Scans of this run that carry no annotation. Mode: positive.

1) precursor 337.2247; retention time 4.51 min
93.0387 33
95.0556 54
105.0403 27
107.0572 44
119.0585 23
123.0544 61
133.0760 39
135.0547 44
149.0727 24
179.1220 150
191.1212 34
265.1643 39
275.2225 112
285.2072 22
303.2197 90
321.2307 69
335.2083 381
337.2238 999

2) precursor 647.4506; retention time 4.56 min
277.2028 13
279.2186 30
295.2157 16
297.2288 10
317.1972 13
333.1928 13
335.2089 999
336.2122 181
337.2246 898
338.2281 136
339.2292 15

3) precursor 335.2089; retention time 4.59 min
81.0370 89
93.0393 53
95.0553 121
107.0566 55
109.0724 63
121.0736 60
135.0905 47
181.0321 67
199.0455 55
217.0565 59
223.0483 82
229.0571 64
241.0578 160
247.0694 59
259.0703 224
277.0823 83
280.2208 65
335.2086 999

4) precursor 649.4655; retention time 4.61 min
279.2179 31
297.2291 14
335.2090 393
336.2122 81
337.2247 999
338.2278 173
339.2310 16
353.1905 17
371.2021 13

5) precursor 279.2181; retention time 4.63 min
67.0197 361
79.0218 521
81.0381 996
91.0231 523
93.0389 848
95.0549 999
105.0409 689
107.0567 521
109.0722 390
119.0582 360
121.0743 433
131.0592 412
133.0742 340
135.0907 510
145.0767 304
147.0923 365
163.0889 364
277.2035 228

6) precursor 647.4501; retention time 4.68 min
333.1928 224
334.1969 47
335.2085 999
336.2121 207
337.2212 42
337.2605 10

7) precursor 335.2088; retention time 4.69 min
81.0377 32
93.0397 35
95.0550 66
105.0413 43
107.0557 31
109.0732 27
119.0575 31
123.0533 37
133.0752 25
137.0342 123
150.0410 22
161.1096 25
165.0673 32
179.1210 28
294.2294 22
319.2149 92
333.1927 405
335.2083 999

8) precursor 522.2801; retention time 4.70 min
81.0378 18
88.0082 49
95.0553 33
98.9543 53
106.0208 32
109.0727 25
121.0739 20
123.0899 21
154.9867 120
172.9992 118
245.2102 43
263.2221 106
264.2265 22
337.2632 999
338.2666 250
339.2694 31
350.2589 117
351.2620 30

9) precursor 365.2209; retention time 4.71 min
86.0283 30
105.0396 30
122.0706 32
134.0695 48
135.0896 33
136.9048 32
178.1392 137
179.1412 23
191.1468 29
194.0979 36
195.0779 37
302.2339 24
320.2470 253
321.2516 69
333.1920 33
348.2795 82
363.2016 62
365.2201 999

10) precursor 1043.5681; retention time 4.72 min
88.0081 49
106.0209 114
154.9869 85
172.9993 46
245.2104 44
260.0378 59
263.2226 171
264.2259 33
337.2636 999
338.2671 217
350.2592 85
417.2337 152
418.2367 33
504.2690 255
505.2719 69
522.2798 700
523.2831 188
524.2864 39

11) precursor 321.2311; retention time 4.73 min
93.0395 30
95.0551 57
107.0567 50
109.0363 101
121.0736 38
123.0535 676
124.0578 39
133.0767 28
135.0550 130
137.0713 68
149.0712 30
179.1218 999
180.1261 98
247.1539 31
265.1653 510
266.1689 62
303.2188 58
321.2313 459

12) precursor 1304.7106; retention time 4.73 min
88.0075 10
106.0208 53
154.9872 15
260.0373 20
263.2221 41
337.2635 249
338.2672 54
350.2610 16
417.2335 65
418.2362 14
504.2690 159
505.2714 46
522.2797 999
523.2834 272
524.2860 51
544.2617 10
1043.5668 37
1044.5665 16

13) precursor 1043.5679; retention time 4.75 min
88.0082 56
106.0212 120
154.9867 85
172.9992 46
245.2104 45
260.0383 52
263.2225 169
264.2268 33
337.2639 999
338.2671 213
339.2702 27
350.2593 89
417.2340 140
418.2369 31
504.2686 208
505.2723 56
522.2797 500
523.2833 140

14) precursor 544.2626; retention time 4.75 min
120.9387 106
176.9709 69
189.9674 54
194.9840 116
207.9793 284
337.2635 506
338.2666 144
377.2565 78
439.2185 238
440.2180 77
455.1801 40
457.2275 999
458.2307 289
459.2352 50
473.1945 198
474.1926 55
542.3515 39
544.2625 269

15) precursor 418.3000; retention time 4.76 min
88.0795 86
89.0106 121
95.0297 63
97.0727 59
106.0396 73
110.0428 935
111.0445 100
136.9048 64
154.9869 72
156.0543 999
157.0569 89
234.1307 61
333.1902 144
355.2106 66
373.2184 63
402.2574 65
416.3428 92
418.2954 254

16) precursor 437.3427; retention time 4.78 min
70.0311 42
95.0555 37
112.0587 88
115.0589 62
116.0428 183
130.0713 48
133.0735 24
158.0691 387
159.0724 23
175.0973 318
176.0980 22
184.0529 38
377.3091 29
378.2921 178
379.2951 51
420.3165 122
421.3183 38
437.3427 999

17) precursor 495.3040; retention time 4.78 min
85.0708 31
104.0791 35
105.0411 55
109.0719 38
140.0428 31
173.1079 37
184.0530 171
188.0503 42
257.2350 49
313.2617 551
314.2635 94
326.2584 34
337.2679 63
435.3521 69
492.3235 84
493.3183 86
493.4403 33
495.3043 999

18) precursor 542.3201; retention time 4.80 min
86.0649 107
95.0552 39
104.0784 29
109.0728 36
146.9575 999
147.9606 28
164.9700 31
184.0535 85
240.0820 31
337.2626 639
338.2662 168
359.2457 72
457.2273 53
473.1951 24
483.2440 566
484.2491 146
485.2505 26
542.3206 216

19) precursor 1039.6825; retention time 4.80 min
104.0790 19
184.0529 999
185.0562 70
337.2647 72
444.2810 33
478.2875 44
483.2452 34
499.2423 16
500.2701 20
502.3282 23
520.3371 545
521.3419 166
522.2681 15
522.3430 29
541.2646 19
542.3177 125
543.3248 26
1039.6814 47

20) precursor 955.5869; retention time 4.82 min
154.9870 18
198.0334 13
216.0452 42
263.2227 35
306.2676 48
307.2710 11
337.2639 758
338.2671 163
339.2704 23
417.2335 41
460.2778 238
461.2814 64
462.2847 11
478.2888 999
479.2924 260
480.2945 44

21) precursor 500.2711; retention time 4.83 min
120.9394 67
176.9714 33
194.9834 120
337.1954 41
337.2640 287
338.2666 60
359.2473 27
377.2586 60
439.2162 142
440.2205 29
455.1824 97
456.1852 25
457.2275 999
458.2318 232
459.2343 39
473.1935 318
474.1979 84
500.2705 101

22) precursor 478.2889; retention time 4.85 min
81.0380 37
93.0387 22
95.0553 52
98.9542 29
107.0565 27
109.0730 48
121.0743 31
123.0902 32
135.0906 23
147.0923 26
154.9872 49
172.9999 31
263.2221 46
306.2675 203
307.2691 45
337.2635 999
338.2674 232
339.2687 29

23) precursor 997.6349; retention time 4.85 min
104.0780 94
184.0526 181
185.0558 11
502.3258 48
503.3296 14
520.3372 999
521.3412 285
522.3431 54
542.3196 22

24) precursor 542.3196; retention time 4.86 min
86.0650 48
104.0779 348
105.0813 26
146.9577 181
184.0529 31
337.1950 18
337.2635 115
338.2669 30
439.2164 24
473.1937 28
483.2446 999
484.2481 271
485.2509 41
502.3271 28
542.3198 147

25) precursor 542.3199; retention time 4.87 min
86.0652 51
104.0779 361
105.0815 28
146.9572 220
176.9713 15
184.0531 37
337.2634 136
338.2676 34
359.2461 15
439.2160 26
457.2278 16
473.1945 16
483.2445 999
484.2480 285
485.2492 44
499.2409 17
502.3267 17
542.3195 128

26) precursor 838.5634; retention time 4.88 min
104.0781 370
146.9565 26
184.0544 52
321.2285 35
337.2638 69
365.2216 398
366.2241 67
483.2451 692
484.2497 194
485.2467 33
495.3040 356
496.3069 109
497.3119 30
520.3359 71
521.3412 35
542.3204 999
543.3235 296
544.3252 53

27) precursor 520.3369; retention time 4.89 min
86.0648 55
104.0778 244
105.0814 18
124.9733 61
166.0399 12
184.0526 999
185.0560 57
186.0556 10
258.0942 22
305.2357 21
337.2637 68
338.2659 14
379.2780 15
502.3258 37
520.3369 134

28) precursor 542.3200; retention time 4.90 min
86.0651 49
104.0782 278
120.9385 58
146.9571 200
184.0511 44
198.0575 40
207.9771 31
261.0930 37
337.2631 194
338.2686 35
457.2280 96
458.2371 37
461.1967 46
473.1899 30
483.2441 999
484.2468 255
485.2494 47
542.3214 186

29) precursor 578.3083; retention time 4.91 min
95.0546 55
121.0772 57
126.0287 271
130.0243 95
144.0413 999
145.0441 61
161.9981 104
178.0676 45
179.0276 158
308.0804 81
337.2661 166
338.2678 88
473.1935 88
575.4089 70
575.4489 138
576.3643 60
576.3965 53
576.4525 57

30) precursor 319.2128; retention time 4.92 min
95.0556 86
105.0407 138
109.0356 95
120.0539 60
123.0533 662
135.0560 147
145.0744 82
147.0918 55
173.0730 53
179.1214 999
180.1266 72
232.0840 54
260.1868 50
265.1640 437
271.1964 49
303.2186 122
317.2155 64
319.2146 385

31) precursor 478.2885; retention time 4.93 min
81.0381 96
83.0552 65
109.0729 88
123.0895 78
140.9688 106
184.0528 92
197.0011 105
263.2215 66
294.1699 56
306.2653 201
307.2699 66
333.1914 128
335.1802 64
337.2630 999
338.2688 227
380.2511 135
410.2589 119
475.3248 88

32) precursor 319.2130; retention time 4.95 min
81.0377 80
95.0560 107
107.0573 63
109.0363 113
109.0728 101
110.9470 59
121.0745 89
123.0538 412
135.0576 91
149.0719 58
179.1221 869
180.1263 75
265.1640 224
271.1914 66
301.2016 61
303.2164 53
317.1666 174
319.2137 999

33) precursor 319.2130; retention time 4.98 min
81.0378 104
95.0556 93
109.0367 102
109.0729 64
110.9464 57
121.0752 61
123.0533 532
133.0731 55
135.0548 61
137.0718 50
145.0782 51
159.0943 51
177.1059 51
179.1216 999
247.1495 51
265.1638 260
317.1697 147
319.2124 471

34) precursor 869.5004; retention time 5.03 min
95.0549 25
98.9544 54
109.0727 28
137.1073 23
151.1242 35
154.9868 453
163.1250 26
165.1414 27
172.9993 131
245.2101 186
246.2135 41
263.2220 578
264.2255 124
337.2633 999
338.2668 238
339.2696 29
417.2332 142
418.2367 35

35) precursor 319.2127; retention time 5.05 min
91.0234 32
95.0547 51
109.0373 59
121.0739 29
123.0531 381
135.0546 134
137.0697 31
145.0767 27
149.0728 44
159.0953 29
179.1219 999
180.1255 50
205.1385 30
265.1648 265
301.2015 36
303.2192 25
317.1677 47
319.2126 390

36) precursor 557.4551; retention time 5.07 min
95.0554 79
119.0579 87
123.0286 72
124.0118 64
131.0598 75
133.0770 75
136.0496 88
145.0762 70
147.0929 65
149.1074 57
161.1115 68
173.1087 61
175.1268 121
187.1256 68
303.2169 64
521.4348 64
539.4470 93
557.4552 999

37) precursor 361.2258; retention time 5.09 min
88.0804 21
108.0522 30
123.0525 19
134.0700 54
163.1132 21
164.1191 81
176.1306 19
178.1375 31
252.1858 22
264.1845 41
265.1618 29
320.2470 229
321.2332 74
343.2140 999
344.2177 190
345.2227 23
359.1823 33
361.2283 76

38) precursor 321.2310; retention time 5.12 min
93.0391 15
95.0543 31
107.0566 26
109.0363 73
109.0727 16
119.0574 16
121.0739 18
123.0534 372
124.0567 29
135.0546 57
137.0704 27
179.1216 999
180.1249 100
193.1390 31
265.1651 222
266.1681 28
303.2191 29
321.2307 239

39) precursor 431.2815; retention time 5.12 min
95.0555 16
98.9544 26
123.0259 31
124.0099 20
140.0433 29
151.0235 156
152.0080 149
154.9863 34
169.0360 206
170.0386 14
263.2213 17
284.2215 15
337.2633 50
362.2280 29
386.2581 19
414.2551 60
415.2588 18
431.2813 999

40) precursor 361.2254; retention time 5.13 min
81.0376 71
95.0567 51
105.0429 82
108.0511 105
109.0727 71
122.0666 82
134.0704 133
178.1354 210
190.1417 66
250.1616 119
286.2271 55
292.2159 55
302.2361 66
320.2479 999
321.2460 143
328.1792 52
343.2159 163
361.2271 67

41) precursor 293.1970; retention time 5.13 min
79.0215 160
91.0233 155
93.0391 290
95.0545 159
105.0404 204
107.0203 999
107.0572 196
119.0582 149
121.0373 117
131.0583 143
133.0751 120
135.0907 151
145.0769 160
151.0875 182
159.0938 111
161.1096 119
163.0890 440
179.1214 200

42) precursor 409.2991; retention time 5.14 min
67.0202 15
81.0375 42
83.0284 62
84.0125 234
93.0384 16
95.0551 47
101.0416 43
107.0562 15
109.0727 22
121.0741 18
123.0906 19
129.0396 164
130.0237 999
131.0261 62
133.0751 22
147.0521 241
245.2094 16
263.2222 27

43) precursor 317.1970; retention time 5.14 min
95.0551 34
105.0418 57
109.0361 102
119.0600 33
121.0761 35
122.0434 33
123.0531 327
135.0562 129
137.0717 55
147.0957 39
149.0717 39
159.0937 38
171.0681 33
179.1221 751
246.2063 64
265.1666 226
315.1830 43
317.1967 999

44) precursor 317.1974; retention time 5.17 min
81.0402 41
95.0551 65
105.0404 59
107.0567 35
109.0360 118
123.0540 233
123.0901 37
135.0934 55
145.0781 40
149.0733 57
151.0867 34
179.1234 599
193.1395 47
205.1423 39
246.2084 88
265.1651 138
303.2207 33
317.1978 999

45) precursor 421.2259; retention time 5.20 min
120.9386 12
141.0638 37
146.9574 461
147.9609 14
159.0532 8
164.9690 11
203.0251 102
221.0370 286
222.0406 21
241.1606 11
247.0530 8
319.1842 11
321.1321 661
322.1358 92
323.1365 15
337.1929 17
377.1995 7
421.2256 999

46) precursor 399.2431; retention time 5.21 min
83.0543 68
98.9547 530
101.0664 273
102.0703 16
116.9682 23
124.9731 195
142.9856 393
199.0532 999
200.0563 44
225.0703 17
243.0825 60
299.1493 201
300.2408 19
319.1847 43
337.1932 93
338.1975 29
343.2070 19
355.2047 26

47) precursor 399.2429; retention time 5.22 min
83.0525 144
95.0571 47
98.9539 683
101.0667 356
102.0710 66
116.9655 43
124.9729 230
142.9853 341
199.0534 999
200.0550 77
225.0701 45
243.0808 56
299.1487 197
319.1823 138
337.1935 196
338.1992 56
397.2835 43
399.2459 47

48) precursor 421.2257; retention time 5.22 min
95.0549 24
101.0401 16
120.9370 16
141.0650 33
143.0557 16
144.0407 48
146.9576 531
161.0690 51
164.9717 16
203.0261 113
221.0376 336
222.0395 26
319.1852 13
321.1324 703
322.1360 98
323.1347 15
337.1946 28
421.2254 999

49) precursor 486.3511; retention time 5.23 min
83.0544 46
88.0801 257
98.9548 76
101.0661 132
124.9730 52
142.9861 138
199.0528 999
200.0566 57
243.0820 39
299.1484 593
300.1514 92
317.1974 86
399.2415 245
400.2432 58
420.2789 65
438.2986 58
483.3051 68
484.3041 43

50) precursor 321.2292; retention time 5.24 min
81.0381 46
93.0406 34
105.0406 36
109.0360 78
109.0714 40
123.0535 510
124.0571 67
135.0543 123
135.0903 36
163.0888 39
179.1220 999
180.1253 163
193.1362 41
265.1648 322
266.1687 37
303.2180 56
319.2026 72
321.2298 323

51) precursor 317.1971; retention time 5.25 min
81.0382 16
86.0284 14
91.0237 13
93.0389 10
105.0414 22
106.0446 10
107.0565 10
121.0746 12
123.0539 28
133.0747 15
135.0531 13
137.0729 11
147.0944 12
171.0133 11
179.1207 103
201.0636 10
265.1641 30
317.1968 999

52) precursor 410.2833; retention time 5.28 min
81.0377 69
84.0124 353
85.0162 24
93.0387 31
95.0551 87
102.0256 311
107.0555 26
109.0729 47
123.0890 26
130.0238 999
131.0268 51
133.0756 32
135.0904 23
147.0922 30
148.0361 820
149.0392 62
263.2219 34
313.2624 25

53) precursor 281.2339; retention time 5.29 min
67.0199 159
81.0379 219
91.0222 126
93.0394 83
95.0535 194
105.0403 107
107.0570 66
109.0722 78
119.0588 117
121.0028 87
121.0751 99
131.0591 85
133.0748 78
147.0931 126
148.9986 999
150.0024 88
161.1090 67
279.0993 76

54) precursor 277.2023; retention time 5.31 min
79.0220 86
81.0374 133
91.0233 51
93.0398 68
95.0561 71
105.0409 81
117.0422 31
119.0578 79
121.0033 41
121.0739 43
131.0565 43
133.0742 45
147.0921 110
148.9991 999
149.1089 40
150.0024 42
163.1260 34
277.2056 37

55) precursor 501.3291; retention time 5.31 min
84.0127 154
105.0408 999
110.0318 900
130.0225 902
133.0759 222
136.0492 380
165.0338 230
175.0634 289
176.0481 610
182.0599 213
193.0771 310
221.0746 675
222.0597 561
239.0898 174
457.2254 214
481.2887 576
498.4114 307
499.3030 212

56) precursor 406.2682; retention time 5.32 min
90.0240 29
108.0126 18
136.0473 43
147.0523 27
164.0818 19
192.1166 60
205.1259 14
258.1674 34
272.1837 16
286.2009 32
292.2497 44
315.2421 36
340.2518 18
342.2663 438
343.2706 117
391.2435 74
392.2481 19
406.2672 999

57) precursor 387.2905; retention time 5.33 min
81.0383 15
88.0810 32
95.0558 62
105.0083 340
105.0412 15
106.0102 56
107.0045 29
109.0741 17
122.0362 66
123.0382 23
123.0903 23
133.0730 14
225.0271 17
320.2830 886
321.2872 999
322.2897 101
323.2935 16
387.2902 65

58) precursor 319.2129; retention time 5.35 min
93.0405 29
95.0557 67
105.0416 31
107.0575 34
109.0357 59
121.0749 35
123.0530 234
123.0935 25
131.0561 26
133.0733 25
135.0567 50
137.0707 58
149.1095 23
179.1222 459
187.1262 24
265.1652 160
317.2002 26
319.2124 999

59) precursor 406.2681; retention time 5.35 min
95.0041 16
108.0129 30
136.0479 40
151.0732 20
164.0816 30
192.1154 67
204.1167 22
205.1244 19
232.1527 18
258.1685 53
286.2010 31
315.2408 30
319.2124 44
342.2663 460
343.2704 106
391.2427 89
392.2489 21
406.2675 999

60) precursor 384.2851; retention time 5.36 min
71.0510 69
81.0376 41
86.0284 64
88.0813 884
89.0841 53
90.0243 38
95.0542 61
105.0076 247
105.0418 27
121.0754 34
123.0921 27
163.1259 29
320.2839 999
321.2866 276
322.2863 25
336.1875 29
341.1952 36
353.1917 41

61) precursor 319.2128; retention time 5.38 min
95.0536 45
105.0406 97
106.0439 34
107.0581 52
109.0377 53
109.0717 39
119.0560 36
121.0754 37
123.0533 347
135.0576 101
137.0692 54
179.1218 720
180.1247 55
187.1277 33
203.0431 35
261.0830 38
265.1656 214
319.2125 999

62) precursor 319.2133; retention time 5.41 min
105.0401 111
109.0352 136
109.0717 49
119.0582 51
121.0759 50
123.0529 548
131.0606 58
133.0771 59
135.0555 133
145.0735 52
149.0735 50
179.1220 999
180.1250 70
193.1382 61
235.1509 343
265.1662 367
317.1981 49
319.2126 244

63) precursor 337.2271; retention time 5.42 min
81.0385 28
95.0556 17
108.0517 22
109.0357 34
121.0740 15
135.0543 27
138.0651 25
151.0511 68
164.1202 18
193.1040 40
194.1336 23
218.1374 35
235.1525 999
236.1543 167
266.1609 57
296.2427 15
318.2291 24
319.2156 25

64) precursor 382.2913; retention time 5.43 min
74.0261 158
81.0379 109
84.0126 57
88.0817 79
93.0395 89
95.0546 108
102.0255 205
105.0409 999
106.0446 100
107.0563 109
109.0710 78
120.0382 371
121.0729 55
122.0691 199
135.0911 62
148.0491 55
161.1086 68
204.1177 57

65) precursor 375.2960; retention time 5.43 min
157.0785 384
181.0816 110
195.0959 296
197.1119 209
207.0987 117
208.1046 340
209.1127 464
210.1144 126
211.1280 168
221.1124 126
223.1317 304
234.1261 187
235.1316 582
236.1369 187
249.1502 754
250.1548 999
251.1628 325
375.2954 877

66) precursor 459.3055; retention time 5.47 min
105.0415 149
107.0589 121
120.9371 121
123.0286 196
123.0885 144
133.0745 145
140.0434 912
161.0735 266
179.0853 161
194.9832 512
233.1385 171
317.1631 235
321.2277 124
337.2635 596
338.2679 223
339.2760 260
377.2546 264
457.2259 999

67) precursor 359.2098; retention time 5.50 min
137.0590 42
150.0646 36
164.0862 86
176.0821 28
219.0834 999
220.0840 87
233.1018 53
236.1492 56
261.1333 31
274.2040 36
288.2203 40
292.2163 45
298.2428 33
316.2517 457
317.2512 37
343.2220 189
344.2241 45
359.2116 80

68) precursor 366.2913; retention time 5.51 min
67.0200 35
79.0214 30
81.0375 100
86.0284 999
87.0128 222
87.0317 43
93.0394 39
95.0551 134
104.0416 294
105.0415 37
107.0565 37
109.0724 78
119.0582 31
121.0746 32
123.0895 33
133.0755 38
147.0925 32
263.2220 34

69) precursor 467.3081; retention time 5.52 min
86.0279 38
87.0126 25
88.0807 26
89.0111 48
104.0406 38
123.9806 22
133.0037 23
150.0340 64
160.0056 21
292.2512 24
337.1913 20
344.2490 21
386.2293 36
404.2398 112
405.2414 25
410.2591 96
465.2907 102
467.3079 999

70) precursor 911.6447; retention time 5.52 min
184.0571 106
366.2922 129
388.2698 280
410.2596 192
437.1865 88
457.2238 93
467.3107 999
468.3176 312
479.3218 588
480.3253 265
542.3272 112
543.3240 292
544.2593 212
544.3541 123
545.2695 140
545.3451 107
547.3602 185
550.3818 152

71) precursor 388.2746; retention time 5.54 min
83.0297 38
86.0667 12
88.0802 50
93.0351 12
95.0536 34
109.0723 15
121.0743 16
123.0910 16
129.0393 42
147.0923 13
149.1081 13
190.1434 12
206.1006 12
246.2045 12
263.2197 12
276.1785 50
372.2308 17
388.2750 999

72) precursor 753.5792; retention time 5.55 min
184.0525 999
321.2306 178
322.2334 40
337.2633 91
382.2628 38
388.2737 685
388.3089 469
389.2772 188
389.3129 189
416.2131 45
451.3104 59
457.2304 228
458.2343 56
479.3102 38
481.2956 54
599.5049 129
751.4403 39
751.5129 45

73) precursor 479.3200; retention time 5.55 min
95.0547 102
97.0699 97
109.0709 110
124.9107 102
140.0440 216
179.1227 99
184.0542 94
221.0760 107
234.0733 133
335.1763 123
337.2637 430
341.1925 130
355.2067 127
364.2700 183
420.2708 109
461.2019 188
477.3014 171
479.3179 999

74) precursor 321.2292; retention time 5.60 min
94.0441 50
105.0422 50
109.0361 142
109.0715 51
119.0585 67
121.0739 79
123.0542 616
135.0535 106
147.0898 50
151.0884 52
179.1216 999
180.1234 95
193.1376 73
265.1662 401
266.1688 73
275.2237 97
303.2186 71
321.2289 906

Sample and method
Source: Chlorophyllum rachodes
Instrument: impact HD
This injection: setting: wild collected, mushroom festival, rural; material: mushroom fruiting body tissue; extract: methanol
Data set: Mount Pisgah Mushrooms 2019 Samples
